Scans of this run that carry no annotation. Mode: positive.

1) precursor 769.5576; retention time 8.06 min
[86.096,3] [184.072,100] [188.067,2] [203.176,3] [628.544,3] [629.515,2] [629.573,3] [721.482,2] [722.474,2] [758.574,11] [759.572,7]

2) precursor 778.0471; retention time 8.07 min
[86.096,2] [146.985,3] [184.072,100] [185.076,5] [389.284,2] [601.511,2] [721.467,5] [722.484,3] [774.572,3]

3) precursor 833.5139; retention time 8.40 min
[86.094,3] [91.053,4] [129.059,3] [146.979,4] [183.119,3] [184.073,100] [185.079,10] [305.991,3] [361.271,5] [362.274,4] [647.502,8] [648.506,4] [649.518,11] [650.529,4]

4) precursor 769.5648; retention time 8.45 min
[184.072,100] [185.075,6] [204.105,3] [625.499,6] [627.546,4] [628.532,9] [629.557,6] [630.544,2] [630.601,2] [756.559,4] [758.513,4] [758.579,7] [759.586,12] [767.575,3]

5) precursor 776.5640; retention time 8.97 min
[95.084,3] [105.071,3] [125.003,4] [146.002,3] [146.981,16] [155.176,5] [184.074,100] [185.077,12] [306.283,3] [385.272,3] [386.278,3] [575.487,4] [637.561,9] [721.487,7]

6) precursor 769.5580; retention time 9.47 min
[109.107,6] [164.007,4] [184.072,100] [185.072,14] [216.059,4] [311.292,5] [332.296,4] [625.497,4] [626.524,8] [627.541,17] [628.535,12] [629.547,6] [630.533,8] [721.483,5]

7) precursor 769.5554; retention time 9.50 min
[86.093,6] [109.103,4] [146.980,3] [184.074,100] [185.069,11] [199.011,3] [625.506,9] [627.537,14] [628.519,5] [629.541,4]

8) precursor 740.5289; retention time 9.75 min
[111.120,5] [120.969,5] [161.125,5] [184.074,100] [185.074,25] [186.076,14] [187.079,5] [279.045,4] [294.244,5] [313.301,5] [513.154,5] [537.525,5] [603.542,9] [632.534,4]

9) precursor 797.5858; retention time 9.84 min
[86.096,6] [121.102,8] [147.113,6] [184.073,100] [185.071,8] [265.253,9] [358.307,7] [497.391,7] [652.528,10] [653.551,22] [654.503,13] [654.553,10] [655.566,9] [656.556,8]

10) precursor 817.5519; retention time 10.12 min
[86.083,6] [164.010,11] [184.042,5] [184.073,100] [185.076,7] [284.001,6] [577.541,6] [578.278,7] [676.524,7] [806.570,7] [815.628,5]

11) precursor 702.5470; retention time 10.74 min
[109.099,8] [184.036,8] [184.072,37] [195.078,7] [299.061,6] [315.196,42] [316.193,10] [333.202,100] [334.208,17] [339.295,14] [355.078,6] [370.354,9] [683.526,8] [702.554,50]

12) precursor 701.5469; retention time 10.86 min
[136.121,5] [147.116,9] [161.134,5] [184.077,5] [195.101,5] [315.193,37] [316.207,5] [333.206,100] [334.210,19] [355.075,7] [369.356,11] [370.360,6] [683.523,6] [701.553,69]

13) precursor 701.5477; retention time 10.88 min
[121.099,3] [147.117,8] [184.073,9] [189.163,3] [195.102,5] [315.193,35] [316.198,12] [333.201,100] [334.208,18] [369.336,4] [370.351,6] [683.544,5] [684.549,6] [701.550,56]

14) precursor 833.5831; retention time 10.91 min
[102.879,5] [125.004,4] [146.980,11] [150.094,4] [183.105,4] [184.072,100] [185.076,10] [456.837,6] [459.803,4] [647.433,4] [647.507,5] [652.564,4] [773.513,4] [829.541,4]

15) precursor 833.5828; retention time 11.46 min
[86.093,5] [146.983,11] [184.029,7] [184.075,100] [207.036,5] [299.083,6] [646.480,7] [770.488,7] [780.551,11] [830.569,10]

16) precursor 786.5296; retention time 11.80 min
[122.099,14] [123.094,20] [124.088,94] [125.083,12] [146.983,21] [184.072,100] [185.077,17] [495.271,9] [551.325,17] [552.335,10] [607.395,27] [663.465,11] [665.471,9] [724.501,10]

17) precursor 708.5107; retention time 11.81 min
[184.074,6] [341.215,7] [439.200,6] [495.266,89] [496.263,20] [551.255,8] [551.328,100] [552.329,34] [607.392,87] [608.397,38] [609.401,10] [663.453,52] [664.457,30] [665.457,6]

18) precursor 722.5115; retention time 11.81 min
[164.008,8] [439.213,12] [495.265,57] [496.259,11] [551.244,7] [551.327,79] [552.324,40] [607.393,100] [608.398,15] [609.390,7] [663.457,35] [664.468,18] [685.363,10] [685.436,62]

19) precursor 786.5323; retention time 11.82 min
[123.091,12] [124.086,44] [125.088,16] [146.982,15] [184.073,100] [495.260,8] [551.310,6] [551.351,8] [607.394,7] [608.411,6] [663.458,7] [664.452,5] [685.417,4] [784.574,7]

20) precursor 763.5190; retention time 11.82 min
[86.093,3] [100.112,2] [101.050,2] [101.070,34] [184.074,100] [185.075,11] [441.899,2] [551.328,3] [552.335,5] [647.551,3] [663.459,2]

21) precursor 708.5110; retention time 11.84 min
[439.201,17] [495.263,92] [496.266,24] [497.278,9] [551.327,99] [552.289,7] [552.335,44] [553.337,15] [607.390,100] [608.391,41] [609.406,10] [663.450,38] [664.450,23] [665.459,8]

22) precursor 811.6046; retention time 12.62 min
[95.089,7] [146.980,14] [184.072,100] [185.080,11] [264.261,6] [367.168,6] [751.520,6] [756.541,9] [770.693,5] [794.698,5] [807.677,5] [809.618,6] [809.673,6]

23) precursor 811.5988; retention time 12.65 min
[142.896,5] [146.981,18] [184.022,4] [184.072,100] [185.075,16] [264.268,6] [265.257,4] [697.476,4] [756.542,9] [757.557,4] [771.661,4] [809.680,4]

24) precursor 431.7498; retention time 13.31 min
[86.097,33] [153.021,12] [157.016,18] [163.016,27] [181.025,13] [181.059,12] [184.050,12] [184.074,100] [186.991,11] [189.008,24] [191.005,12] [203.019,17] [258.018,12] [419.252,24]

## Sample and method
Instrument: maXis
Study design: Blood samples from antibiotic-treated mice were profiled by mass spectrometry.
Method: maXis qTOF
Run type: blank
Title: Antibiotic Mice blood 2.11.19
